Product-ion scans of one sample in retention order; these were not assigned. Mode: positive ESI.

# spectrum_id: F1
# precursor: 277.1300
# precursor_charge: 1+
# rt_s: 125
259.115[100%]
$$$$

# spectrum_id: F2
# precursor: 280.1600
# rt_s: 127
163.099[1%]
220.061[1%]
262.110[1%]
262.146[1%]
280.163[100%]
$$$$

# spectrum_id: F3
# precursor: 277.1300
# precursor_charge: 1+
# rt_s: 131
259.071[3%]
259.115[100%]
$$$$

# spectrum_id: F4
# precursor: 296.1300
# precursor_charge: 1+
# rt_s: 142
164.093[100%]
278.103[3%]
$$$$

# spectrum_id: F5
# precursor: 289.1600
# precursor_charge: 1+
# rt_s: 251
257.136[23%]
271.152[74%]
289.162[100%]
$$$$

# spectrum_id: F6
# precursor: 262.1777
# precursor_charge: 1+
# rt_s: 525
90.977[20%]
262.178[100%]
$$$$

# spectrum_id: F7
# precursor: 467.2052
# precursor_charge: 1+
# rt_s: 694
198.965[40%]
224.944[1%]
242.955[18%]
311.090[24%]
337.068[1%]
355.080[35%]
467.205[100%]
$$$$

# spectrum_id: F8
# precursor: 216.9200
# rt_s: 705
80.948[100%]
90.977[28%]
$$$$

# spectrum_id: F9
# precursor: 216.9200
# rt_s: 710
80.948[100%]
90.977[30%]
107.967[3%]
$$$$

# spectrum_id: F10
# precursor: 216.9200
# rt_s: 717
80.948[100%]
90.977[29%]
107.967[3%]
$$$$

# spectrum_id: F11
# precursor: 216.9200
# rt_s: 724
80.948[100%]
90.977[27%]
$$$$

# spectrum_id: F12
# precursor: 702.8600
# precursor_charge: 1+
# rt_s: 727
90.977[36%]
158.964[51%]
226.952[100%]
294.938[4%]
362.927[21%]
430.914[6%]
$$$$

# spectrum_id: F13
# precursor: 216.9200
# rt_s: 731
80.948[100%]
90.977[27%]
$$$$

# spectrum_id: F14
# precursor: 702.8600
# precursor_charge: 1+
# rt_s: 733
90.977[38%]
158.964[50%]
226.952[100%]
294.938[4%]
362.927[18%]
430.916[5%]
$$$$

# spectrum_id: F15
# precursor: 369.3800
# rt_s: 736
86.096[3%]
90.977[3%]
324.326[100%]
369.384[64%]
$$$$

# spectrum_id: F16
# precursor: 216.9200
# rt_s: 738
80.948[100%]
90.977[26%]
107.967[2%]
$$$$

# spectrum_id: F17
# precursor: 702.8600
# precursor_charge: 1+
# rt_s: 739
90.977[35%]
158.964[50%]
226.952[100%]
294.938[3%]
362.927[19%]
430.915[5%]
$$$$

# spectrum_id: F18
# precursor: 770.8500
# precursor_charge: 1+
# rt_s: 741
90.977[35%]
158.964[49%]
226.952[100%]
294.939[4%]
362.926[25%]
430.915[9%]
$$$$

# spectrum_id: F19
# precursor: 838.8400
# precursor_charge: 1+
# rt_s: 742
90.977[30%]
158.964[45%]
226.952[100%]
294.939[2%]
362.927[27%]
430.914[16%]
$$$$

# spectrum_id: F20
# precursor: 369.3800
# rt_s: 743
324.326[100%]
369.384[59%]
$$$$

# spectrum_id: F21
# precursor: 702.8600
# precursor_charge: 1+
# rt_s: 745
90.977[37%]
158.964[51%]
226.952[100%]
294.938[5%]
362.927[20%]
430.913[4%]
$$$$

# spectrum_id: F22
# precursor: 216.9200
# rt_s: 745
80.948[100%]
90.977[30%]
107.967[2%]
$$$$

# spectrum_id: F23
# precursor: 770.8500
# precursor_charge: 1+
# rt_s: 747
90.977[36%]
158.964[48%]
226.952[100%]
294.938[3%]
362.927[24%]
430.915[9%]
$$$$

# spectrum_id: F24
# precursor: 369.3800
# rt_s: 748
86.097[2%]
324.326[100%]
369.384[58%]
$$$$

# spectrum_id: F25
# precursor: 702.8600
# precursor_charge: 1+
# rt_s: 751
90.977[35%]
158.964[49%]
226.952[100%]
294.939[4%]
362.927[21%]
430.916[5%]
$$$$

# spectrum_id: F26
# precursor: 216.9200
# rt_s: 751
80.948[100%]
90.977[27%]
107.967[2%]
$$$$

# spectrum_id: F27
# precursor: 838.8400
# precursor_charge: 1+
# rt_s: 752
90.977[31%]
158.964[47%]
226.952[100%]
294.939[6%]
362.927[22%]
430.915[18%]
$$$$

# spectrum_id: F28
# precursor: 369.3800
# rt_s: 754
86.097[2%]
324.326[100%]
369.384[56%]
$$$$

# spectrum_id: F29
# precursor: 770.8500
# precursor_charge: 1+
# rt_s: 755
90.977[36%]
158.964[47%]
226.952[100%]
294.938[4%]
362.927[23%]
430.914[11%]
$$$$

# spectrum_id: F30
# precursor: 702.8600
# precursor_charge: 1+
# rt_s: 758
90.977[38%]
158.964[56%]
226.952[100%]
294.938[4%]
362.927[19%]
430.915[5%]
$$$$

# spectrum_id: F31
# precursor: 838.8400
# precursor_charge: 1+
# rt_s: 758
90.977[30%]
158.964[47%]
226.952[100%]
294.939[5%]
362.927[26%]
430.914[22%]
$$$$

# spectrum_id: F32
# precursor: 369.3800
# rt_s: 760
86.097[2%]
324.326[100%]
369.384[63%]
$$$$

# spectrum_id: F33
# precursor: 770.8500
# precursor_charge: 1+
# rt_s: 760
90.977[35%]
158.964[46%]
226.952[100%]
294.939[4%]
362.927[23%]
430.913[11%]
$$$$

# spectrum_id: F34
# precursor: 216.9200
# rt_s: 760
80.948[100%]
90.977[26%]
$$$$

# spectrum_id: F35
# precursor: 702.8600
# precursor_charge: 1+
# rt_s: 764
90.977[41%]
158.964[60%]
226.952[100%]
294.938[4%]
362.927[17%]
430.915[5%]
$$$$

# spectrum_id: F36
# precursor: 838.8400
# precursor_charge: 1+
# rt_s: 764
90.977[31%]
158.964[49%]
226.952[100%]
294.939[4%]
362.927[25%]
430.914[20%]
$$$$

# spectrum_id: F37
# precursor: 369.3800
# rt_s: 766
86.097[3%]
324.326[100%]
369.384[60%]
$$$$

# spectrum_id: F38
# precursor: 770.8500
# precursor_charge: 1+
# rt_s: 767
90.977[36%]
158.964[49%]
226.952[100%]
294.939[3%]
362.927[22%]
430.914[12%]
$$$$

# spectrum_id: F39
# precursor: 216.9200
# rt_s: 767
80.948[100%]
90.977[26%]
107.967[2%]
$$$$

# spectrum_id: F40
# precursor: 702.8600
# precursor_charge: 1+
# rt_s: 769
90.977[38%]
158.964[53%]
226.952[100%]
294.938[5%]
362.926[19%]
430.916[4%]
$$$$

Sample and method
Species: Pseudo-nitzschia delicatissima
MS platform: Q-Exactive
Study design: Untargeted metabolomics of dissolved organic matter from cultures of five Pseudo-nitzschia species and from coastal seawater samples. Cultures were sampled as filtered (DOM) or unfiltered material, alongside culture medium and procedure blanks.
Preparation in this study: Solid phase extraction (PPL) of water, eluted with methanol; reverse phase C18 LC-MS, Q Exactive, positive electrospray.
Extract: filtered (DOM)
Material: culture dissolved organic matter
Title: Pseudonitzschia Metabolomes
Repository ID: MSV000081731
